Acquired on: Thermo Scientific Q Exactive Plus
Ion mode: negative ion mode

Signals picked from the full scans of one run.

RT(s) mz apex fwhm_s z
611 478.3188 3.6e5 3 1
612 428.2301 2.1e5 3 1
612 509.2707 1.9e5 3 1
612 563.3831 1.6e5 3 1
612 450.2511 1.2e5 3 1
612 403.1411 1.8e5 4 1
613 959.5106 3.5e5 3 1
613 207.9193 9.2e4 56 -
614 585.3303 1.2e5 4 1
615 381.2295 6.8e5 4 1
615 463.2929 1.0e5 4 -
616 501.2115 1.0e6 3 1
616 513.3451 2.1e5 4 1
616 450.2988 9.6e4 6 1
617 511.3293 1.5e5 4 1
617 567.3013 1.4e5 6 1
617 683.1572 1.4e5 7 1
617 464.3032 3.0e5 3 1
618 1003.5386 3.0e5 3 1
618 421.2609 2.7e5 3 1
618 467.2664 2.0e5 5 1
620 499.3294 1.2e5 3 1
620 478.3188 3.2e5 3 1
620 498.2911 1.7e5 3 1
620 396.1497 1.2e5 4 1
620 433.2456 8.8e4 4 1
621 477.2720 1.1e5 3 1
622 431.1392 5.6e5 3 1
622 643.3716 1.3e5 3 1
622 458.1583 8.7e4 4 1
623 293.1040 6.5e5 4 1
623 549.3450 2.3e5 3 1
623 503.3392 2.1e5 4 1
623 480.2980 1.1e5 3 1
623 1047.5665 2.5e5 3 1
624 624.3405 4.1e5 3 1
624 272.1301 2.4e5 4 1
624 413.2016 1.7e5 3 1
624 225.0776 1.1e5 4 1
625 381.2294 3.2e5 3 1
626 551.2363 2.1e5 5 1
626 225.1140 2.8e5 4 1
627 89.0248 1.0e6 2 -
627 374.2019 9.5e4 4 1
628 343.2138 1.8e5 4 1
629 1091.5744 2.2e5 4 1
629 89.0247 1.0e6 6 -
629 514.2860 6.8e5 3 1
629 461.2772 1.0e5 5 1
630 426.1969 7.5e5 4 1
630 607.3156 2.8e5 9 1
630 802.4125 2.4e5 3 1
631 534.3088 9.8e4 3 1
631 419.2663 9.6e4 4 1
632 513.3448 1.5e5 5 1
632 253.1090 1.0e5 3 1
632 423.2763 9.7e4 3 1
632 364.2174 6.0e5 3 1
632 392.2124 1.3e5 3 1
633 529.3398 3.3e5 4 1
633 1135.6008 1.9e5 4 1
634 453.2876 1.5e5 3 1
634 415.2173 1.4e5 4 1
635 643.3717 1.2e5 6 1
635 573.2567 9.0e4 3 2
635 405.2655 1.5e5 3 1
636 89.0248 1.0e6 2 -
636 271.0622 4.0e5 4 1
637 485.2230 3.4e5 5 1
637 1179.6282 1.3e5 3 1
637 497.3136 1.1e5 3 1
638 499.3295 9.3e4 3 1
639 269.0464 6.5e5 5 1
639 531.3013 1.5e5 4 1
639 527.3241 1.4e5 3 1
640 89.0247 1.0e6 9 -
640 379.2136 1.0e6 3 1
640 570.3451 2.3e5 3 1
641 485.1865 9.3e4 4 1
641 89.0247 9.8e5 3 -
641 387.2036 1.1e5 4 1
642 482.2311 8.8e4 7 1
643 215.1294 4.1e5 4 1
643 82.8209 1.4e5 3 -
643 813.3780 1.0e5 3 1
643 484.2386 8.6e4 3 1
643 513.3446 3.0e5 4 1
643 357.0873 1.4e5 3 1
644 89.0246 1.0e6 4 -
644 469.2277 9.4e5 3 1
644 146.9663 5.6e5 4 -
644 371.1179 2.6e5 5 1
644 313.1204 9.0e4 3 1
645 453.2870 1.4e5 4 1
645 461.2769 9.2e4 4 -
645 607.3153 4.3e5 5 1
646 327.2186 5.0e5 4 1
646 329.2342 8.7e4 3 1
647 378.1026 3.5e5 4 1
647 491.2638 1.5e5 3 1
